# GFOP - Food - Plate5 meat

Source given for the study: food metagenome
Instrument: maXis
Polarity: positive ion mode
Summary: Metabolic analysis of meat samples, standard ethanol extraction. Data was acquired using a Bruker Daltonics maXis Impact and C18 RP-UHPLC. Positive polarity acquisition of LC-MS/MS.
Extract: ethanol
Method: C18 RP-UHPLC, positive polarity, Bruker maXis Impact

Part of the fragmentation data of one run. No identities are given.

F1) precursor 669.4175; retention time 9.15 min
(89.0612 6.1) (133.0868 7.8) (183.1762 4.0) (199.1719 34.4) (200.1760 5.0) (227.2022 41.4) (228.2014 4.1) (311.2959 18.3) (312.3016 4.4) (622.0308 7.6) (669.4165 100.0)

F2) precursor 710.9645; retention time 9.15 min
(133.0863 13.3) (171.1391 16.7) (175.0909 5.5) (183.1760 10.0) (184.0731 6.2) (199.1697 77.2) (200.1756 19.2) (227.2024 100.0) (228.2068 20.8) (255.2319 22.1) (256.2343 4.5) (481.2674 4.9) (625.3877 9.8)

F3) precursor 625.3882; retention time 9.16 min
(311.2959 12.2) (312.3015 2.9) (331.9537 2.2) (393.9739 3.0) (413.9804 2.3) (415.9776 2.4) (455.9938 3.4) (475.9966 3.1) (477.9926 5.1) (540.0093 13.7) (541.0090 2.4) (558.0201 4.9) (622.0330 100.0) (623.0351 25.0) (625.3888 41.0)

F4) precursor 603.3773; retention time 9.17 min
(133.0850 1.0) (311.2963 27.6) (312.2989 6.7) (313.3021 0.6) (435.2218 0.9) (479.2531 0.7) (523.2723 0.6) (603.3752 100.0)

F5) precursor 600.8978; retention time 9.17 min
(89.0613 3.0) (99.0441 2.4) (133.0862 6.7) (311.2967 100.0) (312.2999 23.3) (313.3025 2.8) (391.1938 2.0) (435.2196 2.3) (479.2442 2.9)

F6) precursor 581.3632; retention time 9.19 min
(89.0615 0.5) (99.0450 0.6) (133.0855 0.9) (311.2969 26.6) (312.2989 6.2) (313.3033 0.7) (347.1681 0.7) (391.1931 1.1) (435.2189 0.9) (479.2464 0.5) (581.3628 100.0)

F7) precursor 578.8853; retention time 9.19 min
(89.0615 2.2) (133.0861 4.6) (267.2648 2.1) (311.2964 100.0) (312.3005 24.7) (313.3018 3.0) (347.1725 2.2) (391.1964 2.8) (435.2239 3.3)

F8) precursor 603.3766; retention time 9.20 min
(155.0766 1.3) (227.1995 2.1) (311.2965 40.5) (312.2996 10.9) (313.3061 1.6) (423.3557 1.6) (437.2415 1.4) (603.3765 100.0)

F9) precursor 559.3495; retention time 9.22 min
(89.0603 0.7) (95.0866 0.8) (99.0454 0.5) (311.2969 24.6) (312.2995 7.5) (313.3058 0.9) (347.1692 0.6) (393.2116 0.6) (435.2203 0.8) (559.3494 100.0)

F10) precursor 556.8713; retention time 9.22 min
(89.0597 2.2) (133.0864 3.3) (311.2967 100.0) (312.3002 22.9) (391.1974 2.4) (435.2173 2.0)

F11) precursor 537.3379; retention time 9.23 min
(89.0617 0.8) (311.2967 30.6) (312.2994 8.2) (313.2999 0.6) (347.1714 0.7) (435.2212 0.7) (537.3361 100.0)

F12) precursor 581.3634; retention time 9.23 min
(133.0890 6.5) (166.0925 3.1) (311.2958 100.0) (312.2991 32.5) (313.3108 3.3) (377.2192 4.6) (581.3634 52.7)

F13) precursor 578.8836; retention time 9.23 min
(89.0626 3.0) (133.0879 7.0) (221.1396 3.3) (311.2964 100.0) (312.3026 20.8) (377.2231 2.8)

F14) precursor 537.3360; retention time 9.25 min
(89.0619 1.3) (95.0878 1.6) (311.2966 30.5) (312.3000 6.2) (347.1704 0.9) (375.2075 0.9) (391.1982 1.1) (435.2132 0.6) (537.3361 100.0)

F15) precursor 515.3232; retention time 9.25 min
(85.1032 0.9) (95.0890 0.8) (133.0867 1.0) (311.2971 37.2) (312.2992 9.4) (313.3044 2.0) (347.1775 0.8) (512.3167 2.0) (512.8102 0.8) (515.3225 100.0)

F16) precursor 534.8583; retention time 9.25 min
(89.0617 2.8) (99.0463 3.0) (311.2971 100.0) (312.3000 20.2) (391.2024 5.1) (459.2303 3.8)

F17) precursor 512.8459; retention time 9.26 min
(85.1042 3.0) (99.0466 4.6) (177.1144 3.1) (311.2960 100.0) (312.3004 25.1) (313.3051 4.0) (347.1693 3.3) (391.1965 3.3) (511.2977 3.8)

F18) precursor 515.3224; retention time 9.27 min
(227.2051 1.9) (261.1314 1.9) (311.2982 45.1) (312.2997 13.3) (515.3233 100.0)

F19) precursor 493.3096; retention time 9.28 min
(123.1187 4.0) (311.2952 22.9) (312.3015 10.6) (490.3010 3.0) (493.3116 100.0)

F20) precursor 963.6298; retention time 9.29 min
(89.0608 0.6) (133.0874 2.3) (177.1103 0.7) (199.1713 1.9) (227.2018 9.8) (228.2043 1.3) (311.2970 6.3) (312.2983 4.8) (313.3024 1.4) (959.6737 0.8) (960.6858 0.8) (961.6125 2.2) (961.6795 0.6) (963.6292 100.0)

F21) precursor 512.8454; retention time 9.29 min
(89.0613 5.8) (133.0891 8.7) (311.2940 100.0) (312.3006 18.2)

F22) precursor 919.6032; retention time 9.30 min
(89.0614 0.5) (133.0868 0.9) (184.0734 0.8) (227.2020 5.7) (228.2059 1.0) (311.2963 6.1) (312.3003 4.5) (313.3017 0.9) (915.6472 0.5) (916.6573 0.6) (917.5882 16.3) (919.6038 100.0)

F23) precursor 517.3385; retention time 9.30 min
(81.0705 1.2) (89.0604 1.2) (133.0842 2.1) (184.0765 1.3) (221.1396 1.1) (311.2969 38.3) (312.3009 7.8) (377.2166 1.3) (515.3198 3.9) (517.3386 100.0)

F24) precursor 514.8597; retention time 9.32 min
(89.0603 6.1) (311.2972 100.0) (312.2996 29.8)

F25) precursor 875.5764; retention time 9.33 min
(133.0865 0.9) (177.1131 0.7) (184.0747 1.8) (227.2019 7.7) (228.2031 0.7) (311.2959 3.4) (312.3003 3.4) (313.3043 0.7) (873.5612 32.2) (875.5758 100.0)

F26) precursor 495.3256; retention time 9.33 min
(133.0894 2.9) (311.2949 28.3) (312.2996 7.2) (495.3259 100.0)

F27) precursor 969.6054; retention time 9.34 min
(133.0862 8.5) (177.1129 3.1) (199.1681 2.8) (227.2016 96.1) (228.2051 12.2) (255.2305 2.2) (525.2904 2.1) (831.5538 3.4) (903.5618 2.2) (967.1223 6.1) (967.6586 85.6) (969.6019 100.0)

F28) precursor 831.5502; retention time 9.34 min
(184.0744 13.2) (185.0774 1.0) (186.0766 0.5) (227.2030 3.8) (311.2943 2.2) (312.3005 2.6) (313.3023 0.6) (645.5906 0.5) (829.0491 0.5) (829.5292 3.7) (831.5499 100.0)

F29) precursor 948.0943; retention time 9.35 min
(89.0611 3.5) (133.0870 5.8) (177.1144 2.5) (183.1752 1.9) (199.1700 2.1) (227.2018 84.7) (228.2050 12.4) (255.2340 3.0) (311.2957 2.1) (481.2625 1.8) (525.2940 1.8) (945.1094 3.6) (945.6085 4.9) (946.1086 2.5) (946.5854 2.0) (948.0912 100.0)

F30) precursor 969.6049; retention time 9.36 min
(89.0610 1.9) (133.0855 5.9) (177.1118 3.1) (183.1780 1.7) (199.1707 3.0) (227.2019 72.7) (228.2049 12.2) (255.2315 3.5) (525.2939 2.9) (881.5542 2.0) (882.0588 2.7) (882.5585 2.1) (903.5655 2.4) (904.0668 2.4) (965.6306 1.7) (967.1211 5.6) (967.6468 8.9) (969.6027 100.0)

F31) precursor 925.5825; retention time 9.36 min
(89.0611 2.6) (133.0868 7.6) (177.1126 3.9) (183.1764 1.9) (199.1709 2.7) (227.2018 95.3) (228.2052 14.5) (255.2342 3.0) (921.6148 3.6) (922.6225 3.1) (923.0978 4.2) (923.6339 64.0) (925.5765 100.0)

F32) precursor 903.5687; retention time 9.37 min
(89.0610 3.7) (133.0865 8.6) (177.1137 3.1) (183.1779 2.2) (199.1707 2.6) (227.2018 94.8) (228.2068 15.1) (255.2337 2.3) (311.2959 6.1) (901.0895 3.1) (901.5729 2.8) (903.5639 100.0)

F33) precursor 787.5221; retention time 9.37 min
(184.0740 100.0) (185.0775 5.7) (227.2020 7.7) (605.5477 2.5) (787.5245 74.6)

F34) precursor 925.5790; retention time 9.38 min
(89.0610 1.7) (133.0868 6.1) (177.1114 2.2) (183.1761 2.1) (199.1706 2.4) (227.2019 79.8) (228.2062 13.1) (255.2336 2.9) (481.2655 1.7) (525.2930 1.6) (569.3179 1.8) (923.0967 3.6) (923.6200 5.7) (925.5770 100.0)

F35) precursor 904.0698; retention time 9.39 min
(89.0608 2.0) (133.0867 6.0) (177.1135 2.7) (183.1756 2.1) (199.1714 2.5) (227.2017 84.0) (228.2051 13.6) (255.2329 3.1) (481.2633 1.7) (901.0826 2.4) (901.5809 3.9) (904.0651 100.0)

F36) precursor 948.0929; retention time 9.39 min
(89.0605 2.3) (133.0864 3.8) (177.1130 2.1) (199.1707 3.7) (227.2016 66.6) (228.2054 9.2) (255.2331 2.8) (525.2905 1.8) (860.0384 2.3) (860.5385 1.9) (881.5516 4.6) (882.0522 2.1) (925.5732 1.6) (945.1169 2.4) (945.6091 4.0) (946.1109 2.3) (946.5829 1.6) (948.0914 100.0)

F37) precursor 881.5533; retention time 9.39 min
(89.0608 1.9) (133.0875 6.9) (177.1121 2.6) (183.1767 2.1) (199.1695 2.6) (227.2019 93.3) (228.2056 14.2) (255.2334 2.6) (481.2664 2.2) (877.5950 5.0) (878.5917 5.2) (879.0740 2.0) (879.6071 29.0) (881.5510 100.0)

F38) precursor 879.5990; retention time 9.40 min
(89.0616 3.4) (133.0865 8.1) (177.1129 2.3) (183.1742 2.4) (199.1692 2.1) (227.2018 100.0) (228.2056 15.7) (255.2330 2.9) (876.5826 3.0) (877.5916 11.6) (879.6069 14.6)

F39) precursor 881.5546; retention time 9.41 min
(89.0611 2.8) (133.0865 6.6) (177.1127 2.4) (183.1754 2.3) (199.1712 2.6) (227.2017 90.7) (228.2048 14.7) (255.2346 3.2) (879.0654 2.3) (879.6002 3.4) (881.5497 100.0)

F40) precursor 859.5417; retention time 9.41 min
(89.0617 2.4) (133.0863 7.8) (177.1118 3.1) (183.1751 2.3) (184.0733 2.6) (199.1696 2.6) (227.2016 95.8) (228.2049 17.0) (255.2334 2.2) (857.5252 2.2) (859.5364 100.0)

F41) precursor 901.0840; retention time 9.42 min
(89.0610 2.7) (133.0862 6.6) (177.1133 2.9) (183.1750 2.5) (199.1707 4.5) (227.2015 100.0) (228.2053 16.2) (255.2327 4.3) (525.2928 2.7) (815.5114 2.3) (816.0152 2.2) (901.0757 3.5)

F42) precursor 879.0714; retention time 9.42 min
(133.0862 6.5) (177.1125 2.4) (183.1751 2.5) (199.1698 3.0) (227.2017 100.0) (228.2053 15.0) (255.2327 3.6) (875.5778 4.3) (876.5784 2.2) (879.0662 2.3)

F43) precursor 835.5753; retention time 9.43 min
(89.0610 2.5) (133.0857 5.3) (177.1124 3.3) (183.1733 2.0) (184.0734 15.0) (199.1697 2.5) (227.2018 100.0) (228.2044 14.2) (255.2342 2.8) (832.5541 4.4) (833.5637 20.2) (835.5781 11.1)

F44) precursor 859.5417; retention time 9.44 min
(89.0615 2.3) (133.0870 5.0) (177.1129 2.2) (183.1757 2.4) (184.0742 1.7) (199.1702 2.3) (227.2019 85.0) (228.2048 13.7) (255.2327 2.4) (857.0569 1.9) (857.5631 1.8) (859.5366 100.0)

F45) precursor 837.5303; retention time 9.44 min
(89.0611 2.7) (133.0866 5.0) (177.1134 2.1) (183.1747 2.5) (184.0741 13.3) (199.1694 2.2) (227.2020 96.8) (228.2056 14.5) (255.2334 2.6) (833.5626 3.7) (834.5677 4.1) (835.5660 2.5) (837.5238 100.0)

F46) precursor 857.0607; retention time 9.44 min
(133.0871 5.6) (177.1124 3.2) (183.1748 2.4) (199.1709 3.2) (227.2018 100.0) (228.2051 14.7) (255.2334 3.2) (857.0577 2.3)

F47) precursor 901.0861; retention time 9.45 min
(89.0608 3.1) (133.0863 8.5) (177.1129 3.9) (183.1740 2.5) (199.1704 4.6) (227.2016 100.0) (228.2051 15.3) (255.2340 6.1) (481.2665 4.0) (487.3272 2.4) (525.2903 4.2) (569.3185 4.6) (815.5098 12.9) (816.0106 8.8) (816.5157 6.3) (837.5198 3.5) (860.0396 2.6) (901.0859 5.0)

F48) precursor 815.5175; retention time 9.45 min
(133.0862 5.7) (184.0741 100.0) (185.0780 5.6) (227.2018 84.9) (228.2064 14.8) (255.2347 2.0) (813.6906 2.1) (815.5107 88.7)

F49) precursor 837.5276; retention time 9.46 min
(89.0612 2.0) (133.0868 5.0) (183.1759 2.6) (184.0740 7.4) (199.1706 2.8) (227.2019 81.2) (228.2053 13.3) (255.2322 3.0) (837.5240 100.0)

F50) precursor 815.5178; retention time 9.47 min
(89.0606 1.8) (133.0867 5.8) (177.1133 2.1) (183.1746 2.6) (184.0743 77.5) (185.0775 4.1) (199.1715 2.8) (227.2018 89.9) (228.2050 15.0) (255.2343 2.3) (815.5105 100.0)

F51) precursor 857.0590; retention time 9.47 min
(89.0613 2.6) (133.0865 6.2) (177.1129 2.6) (183.1752 2.8) (184.0743 2.6) (199.1704 4.5) (227.2020 100.0) (228.2053 14.8) (255.2321 4.9) (481.2665 2.3) (525.2940 2.6) (857.0514 2.1)

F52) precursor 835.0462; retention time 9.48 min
(89.0609 2.1) (133.0869 6.0) (177.1130 2.7) (183.1742 3.1) (184.0738 7.2) (199.1706 3.0) (227.2019 100.0) (228.2047 14.8) (255.2333 4.3)

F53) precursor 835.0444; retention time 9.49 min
(89.0605 2.2) (133.0866 6.7) (177.1122 2.7) (183.1749 3.1) (184.0742 8.2) (199.1700 4.3) (227.2017 100.0) (228.2051 15.6) (255.2328 4.9) (481.2690 2.2)

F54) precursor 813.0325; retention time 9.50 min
(89.0613 2.6) (133.0864 4.9) (177.1130 2.4) (183.1755 4.1) (184.0741 61.2) (185.0778 4.3) (199.1698 3.5) (227.2015 100.0) (228.2052 16.0) (255.2328 4.3)

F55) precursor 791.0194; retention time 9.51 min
(89.0602 2.1) (133.0867 6.6) (177.1121 2.5) (183.1744 3.3) (184.0742 37.7) (185.0772 2.8) (199.1707 3.2) (227.2018 100.0) (228.2045 15.2) (255.2332 3.3) (788.6249 3.9)

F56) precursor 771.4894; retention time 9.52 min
(89.0614 2.5) (133.0860 5.2) (183.1754 3.0) (184.0742 7.7) (199.1697 3.9) (227.2015 99.0) (228.2051 14.9) (255.2325 3.1) (771.4830 100.0)

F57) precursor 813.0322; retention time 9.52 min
(89.0608 2.7) (133.0866 6.2) (177.1149 2.0) (183.1749 2.9) (184.0738 87.6) (185.0764 4.5) (199.1694 4.2) (227.2017 100.0) (228.2045 16.2) (229.2070 2.2) (255.2324 5.7) (481.2623 2.3)

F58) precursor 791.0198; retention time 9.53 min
(133.0863 5.3) (177.1141 2.1) (183.1756 3.4) (184.0737 34.2) (199.1709 3.7) (227.2017 100.0) (228.2053 15.9) (255.2330 4.4) (788.6216 4.4)

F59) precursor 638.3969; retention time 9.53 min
(199.1702 22.0) (227.2010 28.5) (228.2036 2.6) (635.7505 2.2) (638.3964 100.0)

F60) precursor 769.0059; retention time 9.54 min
(89.0610 3.2) (133.0870 5.3) (177.1131 2.1) (183.1754 3.6) (184.0747 3.0) (199.1699 3.8) (227.2015 100.0) (228.2047 15.5) (255.2319 3.6)

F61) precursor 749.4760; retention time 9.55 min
(89.0604 3.2) (133.0872 5.5) (177.1146 2.0) (183.1739 2.9) (184.0739 3.3) (199.1715 3.5) (227.2014 90.5) (228.2043 16.1) (229.2060 1.9) (255.2339 3.5) (749.4700 100.0)

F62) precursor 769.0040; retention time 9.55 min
(133.0861 4.6) (177.1119 2.1) (183.1756 4.1) (184.0745 3.2) (199.1709 3.8) (227.2016 100.0) (228.2048 14.4) (255.2318 4.6)

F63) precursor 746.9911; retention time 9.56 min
(89.0605 2.2) (133.0872 5.2) (177.1138 2.5) (183.1739 4.3) (184.0744 5.5) (199.1723 4.2) (227.2018 100.0) (228.2055 15.8) (255.2322 3.5)

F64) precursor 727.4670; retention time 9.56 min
(89.0606 3.8) (133.0861 4.6) (177.1123 2.4) (183.1747 3.9) (199.1708 2.6) (227.2016 100.0) (228.2056 16.9) (255.2316 3.8)

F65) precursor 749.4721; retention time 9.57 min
(89.0606 1.3) (133.0860 2.6) (183.1753 2.8) (184.0745 2.6) (199.1695 3.3) (227.2012 62.7) (228.2054 9.9) (255.2318 2.7) (749.4698 100.0)

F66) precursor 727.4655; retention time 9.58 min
(89.0610 2.3) (133.0867 3.2) (183.1751 2.9) (199.1698 2.6) (227.2017 78.1) (228.2056 11.6) (255.2345 2.5) (724.6079 2.9) (727.4565 100.0)

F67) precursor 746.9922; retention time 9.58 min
(89.0597 3.6) (133.0871 5.5) (171.1388 2.2) (183.1761 4.3) (184.0742 6.1) (199.1702 4.5) (227.2018 100.0) (228.2044 12.4) (255.2332 5.1)

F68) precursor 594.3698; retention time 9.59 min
(133.0863 0.6) (171.1358 0.7) (199.1700 14.2) (200.1738 3.3) (227.2013 15.0) (228.2045 3.3) (255.2331 0.9) (594.3696 100.0)

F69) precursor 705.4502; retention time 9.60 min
(89.0609 1.7) (95.0859 1.8) (133.0859 2.3) (183.1743 5.0) (184.0732 1.9) (199.1700 4.0) (227.2020 77.8) (228.2052 11.7) (255.2331 4.1) (384.3298 5.5) (385.3350 5.5) (401.3582 2.6) (402.3567 3.3) (666.6066 3.6) (705.4432 100.0)

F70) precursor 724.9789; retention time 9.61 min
(133.0864 5.3) (183.1756 3.5) (199.1696 3.6) (227.2018 100.0) (228.2049 12.9) (229.2079 2.9) (255.2334 5.5) (287.1523 2.1)

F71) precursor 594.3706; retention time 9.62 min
(111.0414 3.2) (171.1381 5.7) (172.1440 3.0) (199.1706 30.4) (200.1740 6.5) (227.2019 35.4) (228.2052 8.3) (255.2328 8.9) (256.2397 2.9) (594.3708 100.0)

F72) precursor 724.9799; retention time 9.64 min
(89.0603 2.4) (133.0849 7.4) (171.1380 3.0) (177.1131 2.7) (183.1726 2.9) (199.1681 4.7) (227.2018 100.0) (228.2048 15.3) (255.2326 7.2) (256.2344 2.1) (283.2636 3.3) (437.2342 2.2) (722.1127 4.4) (722.4529 3.5) (722.7749 3.0)

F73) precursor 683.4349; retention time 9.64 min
(89.0609 1.6) (109.1001 2.3) (133.0869 3.9) (155.0697 1.6) (183.1755 4.2) (199.1709 2.7) (227.2012 71.3) (228.2047 12.3) (255.2338 5.6) (331.1743 1.8) (364.3608 1.9) (381.3870 12.3) (382.3904 3.5) (645.6318 10.4) (646.6404 4.3) (663.6447 1.8) (680.4247 1.5) (683.4309 100.0)

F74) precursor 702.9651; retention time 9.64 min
(89.0599 2.6) (133.0865 7.3) (177.1112 3.2) (183.1761 8.1) (184.0771 3.7) (199.1707 5.1) (200.1748 2.0) (227.2013 100.0) (228.2040 12.5) (255.2331 8.0) (256.2381 2.0) (282.2816 2.1) (287.1546 2.6) (384.3315 3.2) (399.2713 2.4) (665.5950 2.0)
